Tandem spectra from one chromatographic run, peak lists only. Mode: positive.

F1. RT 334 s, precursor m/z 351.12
Minor: 232.0817 252.2323 288.0447 289.0558 291.0679 292.1472 304.1272 306.0123 308.1086 315.0520 316.0599 319.1738 322.9442
Intermediate: 305.0962 307.1484 332.2051 334.0748
Dominant: 333.0602

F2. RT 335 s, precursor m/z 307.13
Minor: 232.2631 244.2089 245.0446 246.1286 247.1213 247.9843 260.1269 262.1406 271.8023 274.1064 276.1361 279.1090
Intermediate: 261.1017 263.1325 271.0081 290.1187
Dominant: 288.1375 289.0813

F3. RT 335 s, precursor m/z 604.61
Minor: 496.8842 502.4726 523.9886 533.2527 572.1575 572.9128 574.2870 594.8810
Intermediate: 542.1982 557.8221 559.1268 560.3420 561.1469 568.0788 568.9169 585.4813
Dominant: 586.0942 587.1860

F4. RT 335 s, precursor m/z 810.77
Minor: 428.3958 434.0944 524.1346 630.2480 649.1172 650.2119 728.4417 733.7648
Intermediate: 444.4919 582.4829 746.3565 747.8024 762.1443 766.3655 774.0588 779.3849
Dominant: 792.2066 793.1306

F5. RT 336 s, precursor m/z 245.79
Minor: 174.0187 186.1085 186.9566 208.9571
Intermediate: 100.0508 199.1050 199.9815 201.0771 201.9512 203.1143 203.9777 210.0068 214.1009 216.9960 218.0640 228.9302
Dominant: 227.0250 228.0806

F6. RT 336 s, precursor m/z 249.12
Minor: 124.0289 174.0847 187.0771 189.0384 190.0284 202.1620 205.0453 206.1159 206.9184 213.2162 216.9111 219.1079 221.1197
Intermediate: 203.0226 204.0679 230.1677 232.0083
Dominant: 230.9721

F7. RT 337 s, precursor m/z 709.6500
Minor: 296.2733 339.1439 367.3878 392.3211 436.8013 561.5841 573.8943 629.2403 647.0391 648.4503 662.9578
Intermediate: 520.1439 665.3300 666.3878 673.0670 673.7392
Dominant: 691.1263 692.1084

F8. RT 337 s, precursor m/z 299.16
Minor: 164.0659 193.0768 217.0770 226.2563 237.1789 238.1188 239.0904 240.1415 254.1998 256.2043 262.9939 264.1049 271.2587 280.1662
Intermediate: 255.1763 282.0676
Dominant: 253.1159 281.0757

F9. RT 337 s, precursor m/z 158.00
Minor: 87.9148 97.9887 98.9904 113.8932 114.9823 115.8875 126.0006 130.0311 131.1488 140.9698
Intermediate: 101.9401 106.9579 140.0119
Dominant: 116.8865

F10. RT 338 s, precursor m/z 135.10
Minor: 93.1035 106.9317
Dominant: 88.9291 116.9421

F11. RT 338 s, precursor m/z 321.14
Minor: 231.1734 232.0896 250.1397 255.2060 259.0746 260.0627 261.1848 276.1601 278.1604 285.1185 289.0747 291.1916 293.2246 312.3003
Intermediate: 275.0556 277.0138 304.0685
Dominant: 303.0625

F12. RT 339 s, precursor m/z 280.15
Minor: 162.9766 180.9333 182.0537 204.0454 205.9572 215.9967 218.2561 220.0580 235.1072 247.9376
Intermediate: 164.0586 234.0420 236.1438 244.1682 252.1584 263.0649
Dominant: 222.0154 262.0414

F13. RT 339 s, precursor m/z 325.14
Minor: 212.2187 235.1013 261.1078 263.1195 264.1686 265.1571 280.1761 283.1394 293.3196 297.2310
Intermediate: 268.0731 269.2033 279.1042 281.2057 289.1058 308.0627
Dominant: 307.0703

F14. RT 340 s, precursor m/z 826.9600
Minor: 407.7314 429.2416 442.3918 520.1702 728.5898 734.2198 751.7556 764.1594 780.2782 791.1559
Intermediate: 459.0911 512.2248 738.3601 792.2295 807.9898 808.6425 810.1710
Dominant: 809.2056

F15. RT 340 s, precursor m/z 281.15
Minor: 165.0576 180.1687 183.0810 207.0216 219.0091 220.1004 221.0694 221.9883 236.0150 244.9802 249.0522 253.0999
Intermediate: 208.1175 235.0457 237.1804 262.0817 264.0609
Dominant: 263.0639

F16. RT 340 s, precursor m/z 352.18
Minor: 232.0822 250.2005 264.1720 274.2546 290.1916 291.1520 292.1954 305.1432 307.1042 308.1645 309.0576 316.0660 317.0244 324.1482
Intermediate: 306.1206 333.0968 335.0454
Dominant: 334.1229

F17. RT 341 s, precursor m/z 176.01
Minor: 89.1116 102.0995 103.9809 112.0576 114.0040 132.1467 133.0252 133.9412 135.1315 135.9731 143.9837 146.8612
Intermediate: 130.0623 140.0164 147.9160 156.9802 158.9698
Dominant: 157.9331

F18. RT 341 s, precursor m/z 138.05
Minor: 94.9463 107.9697 113.9454
Intermediate: 71.8889 80.8892 93.9343 98.0803 109.0300
Dominant: 95.9919 96.9768 109.9954 110.9289 119.8801 121.0179

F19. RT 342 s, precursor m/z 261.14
Minor: 200.1001 200.9052 202.1223 205.1417 215.1470 216.1947 217.9875 225.2237 229.0178 232.0337 233.0910 242.1567 247.1698
Intermediate: 131.9864 217.0798 244.1347
Dominant: 219.0352 243.1002

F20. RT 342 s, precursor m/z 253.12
Minor: 179.0548 181.0435 192.1111 193.1402 193.9979 196.1432 197.0269 206.0188 207.9902 217.1218 221.0158 225.0836
Intermediate: 178.0520 207.0446 209.1618 234.1317 235.9601
Dominant: 235.0275

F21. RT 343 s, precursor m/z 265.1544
Minor: 190.9729 192.1552 203.1075 203.9989 204.9671 206.1159 219.1318 219.9972 222.0430 223.0251 229.1561 233.0083 235.1246 237.0795
Intermediate: 221.0222 248.1323
Dominant: 247.0787

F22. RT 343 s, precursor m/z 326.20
Minor: 238.1411 252.2002 262.1377 264.0614 266.1880 268.0684 270.0175 281.1478 282.0304 283.0262 290.0834 291.0943 293.9455 298.0364
Intermediate: 190.0978 280.1629 309.0729
Dominant: 308.0654

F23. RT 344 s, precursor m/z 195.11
Minor: 88.9754 133.0089 135.0858 136.0902 136.9794 139.0354 150.0997 152.0490 153.0343 153.9322 168.0250 176.1158
Intermediate: 107.9059 138.0106 148.9924 151.0296 177.9920
Dominant: 177.0459

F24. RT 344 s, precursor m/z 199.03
Intermediate: 69.0229 80.9999 83.0265 85.9692 92.9633 94.9701 97.0530 99.9124 106.9677 110.9775 114.1357 153.0042 163.0012 171.0773 180.0197 182.0590
Dominant: 157.8769 181.0186

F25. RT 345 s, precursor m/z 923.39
Minor: 262.2470 302.1007 303.0771 391.1727 445.0906 516.3412 535.3386 564.7009 631.1654 701.0063 903.6369 904.4343 904.9456
Intermediate: 534.2578 630.1796
Dominant: 719.1533 720.2465

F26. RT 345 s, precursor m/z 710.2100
Minor: 372.1612 379.2424 504.8970 562.7390 566.1519 638.3975 655.7621 656.4155 657.1383 663.5923 693.6631
Intermediate: 630.2260 666.3224 674.8670 693.0249 700.7816
Dominant: 673.8834 692.1140

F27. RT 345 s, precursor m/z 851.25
Minor: 300.8812 363.1670 445.2383 552.1640 775.0311 830.1998
Intermediate: 366.8497 374.1154 573.6879 619.8501 789.5563 806.9207 807.4871 811.1391 815.1186 815.8057 842.5819
Dominant: 833.2027

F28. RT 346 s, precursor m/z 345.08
Minor: 271.2906 281.2592 282.2595 283.2308 284.1992 286.1901 298.2799 300.1914 303.1059 308.0746 313.0446 317.0657
Intermediate: 298.9906 301.1231 309.0678 326.2720 327.9860
Dominant: 327.0874

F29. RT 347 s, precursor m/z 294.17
Minor: 194.0811 220.1055 232.1530 234.1361 235.0128 236.1479 247.0111 249.1351 252.0598 263.0702 264.0229 266.0822
Intermediate: 248.0855 250.1455 258.1042 275.1036 277.1381
Dominant: 276.0527

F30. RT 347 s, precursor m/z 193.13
Minor: 112.1041 116.8956 119.9596 123.1250 141.0674 146.0807 147.1431 148.9185 150.1350 162.9718
Intermediate: 137.1042 148.0516 150.9949 152.0787 165.0615 176.0639 178.0703
Dominant: 175.0171

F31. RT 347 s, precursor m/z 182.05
Minor: 81.0911 100.0983 122.0537 125.9514 137.0955 137.9527 140.9303 149.9190 150.9945 162.1268 167.1263 172.8290
Intermediate: 134.0472 136.0689 140.0507 154.0655 165.0736
Dominant: 163.9891

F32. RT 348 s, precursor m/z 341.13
Minor: 253.0419 267.1676 277.0343 279.0646 280.1803 281.0659 282.1532 296.1424 306.1178 309.1995 313.1964 332.0580
Intermediate: 295.0190 297.1202 305.0043 322.0666 324.0927
Dominant: 323.0904

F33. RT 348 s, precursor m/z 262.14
Minor: 175.1017 177.1392 198.2107 200.0787 202.2409 203.2173 204.1017 217.1476 219.0721 226.1049 234.1505 243.1526 247.1044
Intermediate: 216.0253 217.9736 220.0048 245.0662
Dominant: 244.0723

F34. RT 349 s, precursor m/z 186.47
Minor: 111.9807 114.0767 138.0433 139.8760 140.9562 142.8652 145.8799 150.0781 154.1228 158.0085 159.1572 170.2075
Intermediate: 125.9230 126.9868 141.9245 143.9686 168.9408
Dominant: 168.0060

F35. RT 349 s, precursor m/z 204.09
Minor: 100.0850 129.0591 132.0502 137.9708 144.1205 147.1122 153.9483 158.0795 160.1022 161.9995 171.9533 176.0300 188.1496 189.1356
Intermediate: 125.9563 167.9209 187.0908
Dominant: 185.9432

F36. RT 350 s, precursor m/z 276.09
Minor: 190.1175 202.0257 214.1939 215.2299 218.1549 231.1577 234.1168 240.0348 244.2428 246.2536 261.0993
Intermediate: 216.0237 230.0541 232.0698 248.2290 257.1223 259.1258
Dominant: 258.1131

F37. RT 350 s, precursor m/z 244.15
Minor: 118.0368 152.1291 184.0457 198.0471 198.9127 200.0356 202.0392 208.1125 212.0582 216.0994 227.2044 229.0872
Intermediate: 226.0472
Dominant: 170.0648

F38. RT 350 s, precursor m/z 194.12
Minor: 95.8839 133.9417 135.0461 137.1016 149.0143 150.0774 151.0013 152.1222 159.0843 167.1713
Intermediate: 135.9905 138.1265 148.1019 152.9805 162.1306 166.2144 177.0331
Dominant: 176.0453

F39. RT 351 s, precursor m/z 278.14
Minor: 174.0790 190.0980 204.1376 216.1765 218.2318 219.1452 233.1368 235.0880 236.0670 242.0849 246.0537 249.0886 250.1092 269.2509
Intermediate: 231.9831 234.0817 261.1173
Dominant: 260.0961

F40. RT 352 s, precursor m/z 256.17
Minor: 177.9959 182.1388 184.1394 192.1798 194.1377 198.0826 209.1176 210.0476 211.2162 211.9988 214.1379 221.0600 228.1220 229.1753 237.1482
Intermediate: 196.1017
Dominant: 238.1084 239.0906

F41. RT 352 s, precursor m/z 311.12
Minor: 109.9106 125.0856 197.9792 237.2460 249.2114 250.2370 251.1250 266.1108 269.2183 276.1561 283.1625 302.3592
Intermediate: 265.0908 267.1316 275.0974 294.1241 311.1213
Dominant: 293.1358

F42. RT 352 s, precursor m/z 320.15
Minor: 176.0762 220.1331 232.1428 256.2227 259.0913 260.0371 260.9839 275.1218 284.0991 284.9935 288.0083 292.0257
Intermediate: 230.0610 258.1246 274.0765 276.1006 303.0237
Dominant: 302.0659

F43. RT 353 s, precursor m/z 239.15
Minor: 151.0567 154.0608 163.1070 165.0635 178.9993 193.0425 195.9459 196.8678 203.1701 211.1757 220.1394 221.8895
Intermediate: 88.9477 177.0088 194.9892
Dominant: 132.9496 221.0004

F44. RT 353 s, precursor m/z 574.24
Minor: 512.2421 529.2428 530.2358 538.1187 538.8646 543.0832 555.2419
Intermediate: 556.2317 557.0752
Dominant: 494.2130

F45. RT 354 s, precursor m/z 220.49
Minor: 144.0624 148.0030 160.0665 164.0606 165.0100 179.0231 191.0106
Intermediate: 160.9786 174.0268 175.0083 176.0421 176.9556 178.0234 192.1097 192.9700 204.1599
Dominant: 202.0482 203.0200

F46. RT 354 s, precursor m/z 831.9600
Minor: 354.2982 547.1699 751.4262 788.8364 791.3560 795.2368
Intermediate: 374.1136 401.8835 580.5641 671.4895 679.3163 686.0969 734.2092 787.1677 790.4724 799.3397
Dominant: 813.2481 814.0825

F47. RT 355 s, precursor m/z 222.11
Minor: 176.0250 178.0723 180.0086 194.1332 203.0962 204.9931 207.1375
Intermediate: 147.9331
Dominant: 204.0805

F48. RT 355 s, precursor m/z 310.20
Minor: 184.1162 192.1461 222.0994 232.1844 248.2761 249.9707 251.1453 252.2122 265.1163 268.1780 274.0945 275.0519 282.0815
Intermediate: 124.0324 264.0957 266.2599 293.0083
Dominant: 292.1066

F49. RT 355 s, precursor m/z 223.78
Minor: 150.1827 164.9185 180.0974 181.1024 183.0226 187.0275 192.0387 193.0229 195.2101 196.1575
Intermediate: 162.9736 164.0714 177.0177 178.0663 179.1190 207.1549
Dominant: 205.0267 205.9875

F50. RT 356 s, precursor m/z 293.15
Minor: 135.0724 154.0135 176.0041 220.1600 231.1628 232.1369 233.0358 248.1285 257.0596 261.0140 283.8894
Intermediate: 247.0436 249.1906 263.1423 265.1645 274.1184 276.0377
Dominant: 275.1079

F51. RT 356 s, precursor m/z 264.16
Minor: 164.1222 177.9701 202.1764 205.1405 206.0452 219.1336 221.1369 222.1651 229.0967 232.0320 234.2013 236.0657
Intermediate: 190.0568 204.0672 218.0041 220.0159 247.0872
Dominant: 246.0576

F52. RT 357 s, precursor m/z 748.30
Intermediate: 354.2630 427.0596 501.1916 515.2563 517.2297 530.0135 603.2126 638.7705 642.4482 651.2358 702.2416 704.1553 712.4191 732.2293
Dominant: 712.9261 729.6431 730.1645 731.0717

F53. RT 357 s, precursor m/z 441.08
Minor: 352.2577 377.0692 378.2761 379.0309 380.1128 381.1383 394.0600 397.2236 404.1120 406.0202 409.3148 431.7199
Intermediate: 395.1030 396.1930 404.9394 424.0455
Dominant: 422.0266 423.0596

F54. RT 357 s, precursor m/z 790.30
Intermediate: 302.0872 373.9949 394.4521 411.4642 495.0488 502.1428 599.9999 620.3698 630.2432 647.0260 666.9428 673.8096 683.3381 691.8307 701.5394 754.1785 772.9612
Dominant: 772.0753

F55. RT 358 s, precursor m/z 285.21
Minor: 197.0477 215.1582 220.9962 223.0654 224.1562 225.1196 226.2195 241.0766 241.8654 244.1540 249.0405 253.0947 257.2181 275.7791
Intermediate: 239.0643 267.9839
Dominant: 240.1064 267.0595

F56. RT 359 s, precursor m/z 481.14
Minor: 382.1557 417.1650 418.1779 419.2274 420.0605 427.0791 434.1314 444.0464 446.1370 449.2424 471.9844
Intermediate: 435.1429 436.2017 437.2406 445.0827 464.2060
Dominant: 462.1910 463.1042

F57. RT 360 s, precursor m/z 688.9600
Minor: 345.0795 502.3621 526.3629 580.0729 601.2762 616.4141 626.0398 636.4199 651.9534 656.1694
Intermediate: 627.3281 643.2821 644.1982 645.0612 672.0488
Dominant: 652.8806 670.1030 671.1091

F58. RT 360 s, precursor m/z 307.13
Minor: 220.1651 228.0630 244.2792 246.0572 247.1283 248.1025 260.1783 275.1910 279.0399 297.9842
Intermediate: 245.0862 261.0434 262.0974 271.1510 290.0796
Dominant: 263.1536 288.1304 289.1011

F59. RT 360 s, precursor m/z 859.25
Intermediate: 365.3167 382.3003 384.1816 562.3151 590.3104 592.2368 658.0648 710.3669 727.2527 728.2430 744.9666
Dominant: 601.8010 684.3075 812.9258 814.9539 837.2264 840.2203 841.0950

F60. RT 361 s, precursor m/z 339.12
Minor: 207.2018 252.1235 266.1392 276.0576 277.9511 279.0945 292.1900 294.1246 295.1344 302.1338 307.0835 311.1609
Intermediate: 277.0139 293.0670 303.0332 320.1503 322.0547
Dominant: 321.0660

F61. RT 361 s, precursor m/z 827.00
Minor: 695.3493
Intermediate: 399.2756 523.0180 583.1755 648.0443 648.8264 664.0903 701.2798 727.9478 759.0731 766.0033 777.6395 783.5587 786.3098 791.1840 795.6177 808.1588
Dominant: 809.1203

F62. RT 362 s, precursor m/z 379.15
Minor: 290.1219 305.1690 317.1915 318.2042 319.0854 319.9833 332.2052 336.1711 347.0396 348.8092 351.1439
Intermediate: 333.0977 334.0476 335.2163 343.1089 360.1595 362.0623
Dominant: 361.0761

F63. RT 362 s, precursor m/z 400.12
Minor: 255.1577 286.1730 310.0997 319.9855 336.0132 337.1733 337.9551 340.0771 354.0650 355.0797 370.2277 372.2113
Intermediate: 356.0901 364.0434 365.1468 381.1818 383.1342
Dominant: 382.1223

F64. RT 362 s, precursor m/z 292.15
Minor: 190.0710 201.9777 220.2064 230.1495 232.1375 234.1324 247.0779 249.2573 249.9969 273.0869
Intermediate: 228.0574 233.0389 246.1126 248.0512 256.1179 264.0722 275.0358
Dominant: 274.0963

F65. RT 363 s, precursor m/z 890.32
Intermediate: 333.8967 421.3694 428.2961 482.2536 644.0933 694.0696 695.2004 703.1719 802.5542 849.1202 854.3197 854.9863
Dominant: 756.8258 828.3608 840.0565 846.4980 872.0255 873.0295

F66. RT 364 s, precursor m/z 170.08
Minor: 81.9344 108.9025 109.9338 110.9334 112.1103 124.0028 124.8631 126.0564 128.9506 138.1202 161.1671
Intermediate: 127.9545 141.8944 153.0316
Dominant: 151.9131

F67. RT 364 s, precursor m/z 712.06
Intermediate: 334.9890 605.3989 608.0259 621.5987 645.4772 649.1685 650.2285 657.8233 658.9423 665.2032 667.4051 668.1262 668.9381 675.3232 676.2675
Dominant: 693.3089 694.0748 694.9072

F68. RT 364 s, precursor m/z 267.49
Minor: 153.9175 182.0466 194.0395 205.1090 206.0145 207.0163 224.0841 224.9550 231.0827 231.9948 236.2526 239.1103
Intermediate: 208.0408 221.0352 222.1516 223.0798
Dominant: 249.0435 250.1331

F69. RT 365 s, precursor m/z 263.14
Minor: 189.0606 201.1361 203.0694 203.9663 204.9183 218.1267 219.0355 220.1176 221.1310 227.1151 232.0789 233.0085 235.2074 244.2289 246.0564 248.0879
Intermediate: 217.1562
Dominant: 245.0647

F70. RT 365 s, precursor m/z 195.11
Minor: 107.0506 124.0942 134.9753 136.0348 139.0369 154.1254 163.0293 186.1664
Intermediate: 88.9223 133.0062 138.0732 149.0515 151.0269 153.0057 167.0701 177.9559
Dominant: 69.9054 177.0263

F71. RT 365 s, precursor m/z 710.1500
Minor: 304.2336 492.2353 493.4685 615.5864 637.2519 648.2493 666.2491 673.1201 675.0805 678.5735
Intermediate: 656.2229 658.7726 664.2351 665.7146 674.2272 691.1672 693.0383
Dominant: 692.0751

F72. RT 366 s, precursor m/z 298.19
Minor: 199.9968 224.0954 234.1425 235.1098 236.0799 237.9638 251.9659 254.1957 262.0811 266.0824 279.1181 288.7554
Intermediate: 281.0940
Dominant: 253.0574 280.1025

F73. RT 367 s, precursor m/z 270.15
Minor: 126.0247 153.0956 168.1551 184.1020 195.9477 208.1062 221.9485 225.0628 226.0955 227.9970 234.1503 238.0403 242.1161
Intermediate: 210.1962 223.9943 240.0893
Dominant: 252.0968 253.0380

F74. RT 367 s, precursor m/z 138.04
Minor: 55.9174 72.0025 79.8764 107.9537
Intermediate: 82.0700 93.9571 97.0033 121.0208
Dominant: 95.9348 109.9752 111.0527 119.9866

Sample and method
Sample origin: Ircinia campana
Instrument: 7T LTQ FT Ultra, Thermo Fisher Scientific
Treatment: inhalant reef water
Material: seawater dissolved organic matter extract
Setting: near-shore hard bottom reef
Method: reverse phase LC, positive ESI, FT-ICR
Title: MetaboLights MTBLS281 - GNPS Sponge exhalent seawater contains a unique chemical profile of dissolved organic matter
